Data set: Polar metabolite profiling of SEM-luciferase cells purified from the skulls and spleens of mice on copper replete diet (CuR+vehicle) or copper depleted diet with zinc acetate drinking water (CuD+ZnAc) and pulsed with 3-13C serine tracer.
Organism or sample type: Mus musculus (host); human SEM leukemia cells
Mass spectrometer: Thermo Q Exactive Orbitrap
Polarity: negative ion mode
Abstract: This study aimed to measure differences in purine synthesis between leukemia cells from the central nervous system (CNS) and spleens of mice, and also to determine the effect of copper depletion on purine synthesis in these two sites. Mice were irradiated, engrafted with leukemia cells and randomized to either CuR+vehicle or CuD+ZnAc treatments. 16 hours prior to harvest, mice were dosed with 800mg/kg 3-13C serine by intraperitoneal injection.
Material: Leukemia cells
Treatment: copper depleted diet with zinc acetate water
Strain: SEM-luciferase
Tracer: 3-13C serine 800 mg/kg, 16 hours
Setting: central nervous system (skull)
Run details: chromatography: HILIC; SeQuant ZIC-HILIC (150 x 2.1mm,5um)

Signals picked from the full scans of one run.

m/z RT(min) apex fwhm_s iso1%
287.053 6.68 8.7e6 15 13
190.036 6.69 1.5e7 61 -
145.015 6.69 6.0e6 36 -
167.021 6.75 2.8e7 12 7
195.052 6.81 1.0e7 26 7
363.039 6.81 6.4e6 31 14
173.010 6.87 2.9e7 48 -
337.059 6.87 9.2e6 24 -
355.053 6.87 4.8e6 30 16
197.987 6.89 8.4e7 69 8
211.002 6.92 1.4e7 20 -
136.034 6.92 8.9e6 8 -
245.044 6.94 7.8e7 26 7
335.044 6.94 4.2e7 28 11
334.048 6.94 1.1e7 28 -
320.999 6.94 6.7e6 22 10
163.025 6.96 1.2e8 26 6
316.992 6.96 3.2e7 20 12
103.004 6.96 2.9e7 25 4
306.053 6.96 1.4e7 24 -
135.030 6.98 2.3e8 29 4
279.054 6.98 6.2e7 28 8
307.049 6.98 5.8e7 24 10
165.041 6.98 4.3e7 35 6
153.997 6.98 3.5e7 51 -
278.057 6.98 1.5e7 28 -
309.064 6.98 1.4e7 24 10
94.981 6.98 1.2e7 51 -
106.996 7.00 7.3e6 35 7
129.020 7.08 1.8e7 5 -
114.056 7.10 6.2e6 9 -
129.020 7.14 1.9e7 6 -
181.072 7.14 4.5e6 15 -
142.999 7.15 7.3e6 40 -
289.996 7.17 1.8e7 32 7
115.004 7.17 6.3e6 7 -
281.052 7.27 6.3e6 11 11
309.047 7.29 8.2e6 16 11
99.009 7.31 4.9e6 22 -
103.004 7.33 1.1e7 9 -
146.018 7.35 6.6e7 8 -
96.970 7.35 1.2e7 14 -
319.049 7.35 4.9e6 18 13
96.970 7.38 1.2e7 30 -
321.050 7.40 1.1e7 13 11
92.928 7.40 4.4e6 26 -
179.057 7.42 4.9e6 11 -
146.018 7.44 9.7e7 6 17
144.007 7.46 4.2e6 31 -
145.009 7.48 1.5e7 19 -
145.021 7.50 1.5e7 19 -
180.991 7.52 3.1e7 19 6
145.008 7.52 1.3e7 15 -
145.019 7.52 9.1e6 18 -
145.007 7.52 6.7e6 13 -
71.014 7.52 6.1e6 22 -
145.062 7.52 4.9e6 17 -
291.037 7.54 2.0e7 19 12
145.015 7.56 2.2e9 16 6
115.004 7.56 6.3e7 16 -
214.997 7.59 8.8e6 22 -
337.042 7.59 5.9e6 30 -
87.009 7.61 1.6e7 19 -
161.010 7.61 6.2e6 25 -
308.100 7.61 6.2e6 13 12
130.063 7.61 5.3e6 17 -
139.985 7.61 5.2e6 9 -
128.036 7.63 9.3e6 39 -
175.017 7.63 7.3e6 18 -
142.999 7.65 4.7e7 26 5
154.063 7.65 2.4e7 13 6
231.052 7.65 7.3e6 11 10
226.997 7.67 1.1e8 15 8
118.051 7.67 7.5e7 14 5
129.020 7.67 2.8e7 16 -
208.986 7.67 2.5e7 31 8
175.018 7.67 9.8e6 9 -
323.063 7.67 8.0e6 17 10
175.019 7.67 6.7e6 6 -
226.013 7.67 5.2e6 41 -
292.073 7.69 4.0e7 16 9
242.081 7.69 3.6e7 16 8
195.052 7.71 4.7e7 11 7
139.985 7.71 8.0e6 6 -
211.002 7.71 7.3e6 15 -
175.032 7.71 4.6e6 17 -
165.041 7.73 1.9e8 10 -
98.967 7.77 6.0e6 50 -
369.086 7.77 5.8e6 10 15
331.073 7.79 1.6e8 27 12
339.075 7.79 3.0e7 10 11
272.090 7.79 1.4e7 26 13
166.044 7.79 1.1e7 13 21
139.985 7.79 9.6e6 13 3
664.121 7.79 8.3e6 15 31
338.079 7.79 7.6e6 10 -
94.981 7.79 4.5e6 6 -
88.041 7.80 4.0e7 6 -
96.970 7.80 1.7e7 19 -
171.007 7.82 8.7e6 13 5
318.097 7.82 7.2e6 13 12
168.013 7.84 7.1e7 6 7
135.030 7.84 1.5e7 9 -
255.993 7.86 2.2e7 13 12
349.060 7.86 8.1e6 18 15
124.008 7.86 8.0e6 9 -
365.055 7.86 6.0e6 19 -
353.055 7.86 5.2e6 18 17
88.041 7.88 5.1e7 10 3
265.057 7.88 5.0e6 14 12
129.020 7.90 1.8e7 7 -
212.003 7.90 7.3e6 13 -
432.026 7.92 7.0e6 13 16
257.982 7.94 1.1e7 29 -
94.981 7.94 7.8e6 9 -
374.115 7.94 4.4e6 13 20
245.031 7.98 8.1e6 17 -
678.140 7.98 5.4e6 9 38
346.057 8.00 1.5e8 11 17
522.089 8.05 2.7e7 10 25
471.072 8.05 2.4e7 9 19
145.062 8.05 2.1e7 10 7
662.106 8.05 7.4e6 10 36
375.039 8.05 7.3e6 10 15
456.088 8.07 1.7e7 24 17
87.009 8.07 1.5e7 5 -
540.055 8.07 4.3e6 11 -
191.020 8.09 3.7e7 42 -
787.123 8.09 6.0e6 10 -
838.141 8.11 8.8e6 13 -
175.025 8.13 7.7e9 6 -
124.008 8.13 5.0e8 16 2
300.040 8.15 1.6e8 17 9
499.053 8.15 1.7e7 10 -
749.086 8.15 4.4e6 9 -
249.023 8.17 3.9e7 13 5
624.070 8.17 5.7e6 10 -
115.004 8.19 2.0e8 9 -
87.009 8.19 3.7e7 8 -
175.014 8.19 2.5e7 26 -
175.011 8.19 1.3e7 24 -
271.005 8.19 1.1e7 19 -
175.006 8.19 7.1e6 23 -
71.014 8.19 6.1e6 9 -
174.984 8.20 4.3e6 19 -
174.018 8.22 3.1e7 35 -
175.025 8.24 9.4e9 7 -
177.029 8.28 1.2e8 32 8
175.019 8.28 7.9e7 22 -
353.063 8.28 1.0e7 27 -
87.009 8.32 3.9e7 7 -
175.025 8.34 1.0e10 21 7
351.058 8.34 3.3e8 30 13
115.004 8.34 2.1e8 10 5
71.014 8.34 7.6e6 22 -
113.025 8.36 1.5e7 34 -
322.023 8.38 1.0e7 33 -
153.997 8.40 2.6e7 13 -
175.088 8.43 2.1e7 25 -
174.965 8.43 1.6e7 8 -
211.002 8.43 7.8e6 32 -
175.034 8.45 5.7e7 16 -
373.040 8.45 3.4e7 23 -
175.039 8.45 1.4e7 31 -
127.004 8.47 1.8e7 41 10
175.041 8.47 1.0e7 18 -
175.036 8.49 2.2e7 18 -
359.044 8.51 3.1e7 51 -
374.044 8.51 5.5e6 19 -
454.158 8.57 6.7e6 11 -
129.020 8.59 2.1e7 38 -
112.988 8.59 8.9e6 42 -
153.997 8.62 5.7e7 14 -
157.015 8.62 4.5e6 45 -
483.107 8.64 4.7e6 14 14
534.124 8.66 3.8e7 13 19
175.019 8.66 1.9e7 10 -
313.054 8.68 5.8e7 13 18
156.023 8.68 3.9e7 13 14
164.012 8.68 1.6e7 10 11
277.057 8.68 8.2e6 34 -
146.046 8.70 1.2e9 13 6
128.036 8.70 1.7e8 18 5
102.056 8.70 7.7e7 13 5
367.053 8.70 3.6e7 45 13
74.025 8.70 1.1e7 14 -
138.020 8.70 1.0e7 13 -
358.092 8.70 8.2e6 14 -
358.048 8.70 7.9e6 53 -
291.084 8.70 6.7e6 11 10
329.032 8.70 6.6e6 13 13
157.022 8.70 5.1e6 13 -
147.043 8.70 4.2e6 15 -
505.146 8.72 1.1e7 10 19
344.061 8.72 7.0e6 15 24
315.082 8.72 5.5e6 9 -
717.194 8.72 4.8e6 10 27
460.108 8.72 4.7e6 9 22
360.047 8.72 4.6e6 53 26
104.036 8.74 5.8e6 16 -
